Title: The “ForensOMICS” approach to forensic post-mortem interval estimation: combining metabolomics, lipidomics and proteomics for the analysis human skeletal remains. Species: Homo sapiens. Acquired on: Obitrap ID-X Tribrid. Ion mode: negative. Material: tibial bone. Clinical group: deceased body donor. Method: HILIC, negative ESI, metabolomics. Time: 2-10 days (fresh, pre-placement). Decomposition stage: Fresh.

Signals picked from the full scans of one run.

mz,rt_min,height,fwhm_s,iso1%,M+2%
753.545,12.73,7.8e4,15,46,-
731.439,12.73,7.3e4,19,-,-
895.653,12.73,6.6e4,8,-,-
797.591,12.73,6.0e4,11,-,-
562.820,12.73,4.7e4,17,-,-
780.823,12.73,4.6e4,17,-,-
520.908,12.74,1.0e5,19,-,-
702.807,12.74,5.7e4,17,-,-
706.818,12.74,5.4e4,17,-,-
370.885,12.74,5.4e4,21,-,-
650.866,12.75,1.1e5,17,-,-
640.837,12.75,8.2e4,16,-,-
578.866,12.75,5.7e4,18,-,-
574.847,12.75,4.2e4,17,-,-
358.859,12.75,4.1e4,19,-,-
492.897,12.76,4.5e4,20,-,-
903.762,12.85,5.9e4,3,57,18
929.778,12.85,5.1e4,5,74,26
359.261,12.85,4.9e4,11,-,-
776.811,13.00,3.9e4,22,-,-
946.648,13.01,6.1e4,11,-,-
894.649,13.01,5.9e4,14,81,-
869.630,13.02,1.7e5,14,54,32
868.633,13.05,1.7e5,14,-,-
945.645,13.05,8.8e4,12,-,-
936.696,13.14,5.1e4,18,86,-
912.678,13.15,8.9e4,18,-,-
797.591,13.15,6.4e4,18,55,-
978.760,13.16,1.1e5,18,-,-
1093.844,13.16,5.0e4,11,-,-
484.328,13.16,3.9e4,18,-,-
909.677,13.18,1.9e5,19,-,-
910.680,13.18,1.9e5,18,-,-
873.607,13.18,5.3e4,18,-,-
508.347,13.19,8.7e4,19,-,-
441.279,13.21,4.5e4,18,-,-
795.592,13.22,1.2e5,18,71,-
753.545,13.22,9.0e4,19,54,58
979.758,13.22,8.5e4,17,59,-
980.675,13.22,8.0e4,48,-,-
911.677,13.23,1.4e5,18,-,-
977.757,13.23,1.2e5,18,-,-
987.693,13.23,6.9e4,17,69,41
1091.844,13.23,6.3e4,14,84,-
409.289,13.23,5.3e4,19,38,-
698.794,13.23,4.8e4,21,-,-
874.610,13.23,4.5e4,3,51,-
439.282,13.24,9.5e4,19,-,-
1049.797,13.24,5.5e4,10,73,72
825.584,13.24,3.9e4,18,-,-
912.679,13.47,9.1e4,22,-,-
773.485,13.48,5.9e4,71,-,-
990.791,13.52,4.2e4,39,-,-
937.700,13.57,5.0e4,23,-,-
936.697,13.60,5.9e4,24,-,-
913.678,13.61,4.9e4,20,-,-
923.709,13.62,7.1e4,46,-,-
987.693,13.64,8.6e4,23,74,-
910.680,13.68,1.9e5,24,89,-
1078.838,13.68,4.7e4,46,-,-
1077.834,13.83,5.4e4,44,-,-
979.758,13.87,1.3e5,56,-,-
988.789,13.89,1.8e5,59,-,-
980.759,13.91,6.9e4,57,-,-
987.786,13.94,2.2e5,64,-,-
989.790,13.94,1.0e5,58,-,-
977.758,13.96,1.8e5,60,78,-
1109.854,13.99,4.2e4,31,-,-
1055.774,14.07,3.9e4,58,89,-
1120.884,14.27,6.7e4,76,-,-
1121.885,14.42,4.4e4,51,-,-
1119.881,14.43,8.8e4,78,-,-
684.338,14.71,5.0e4,6,-,-
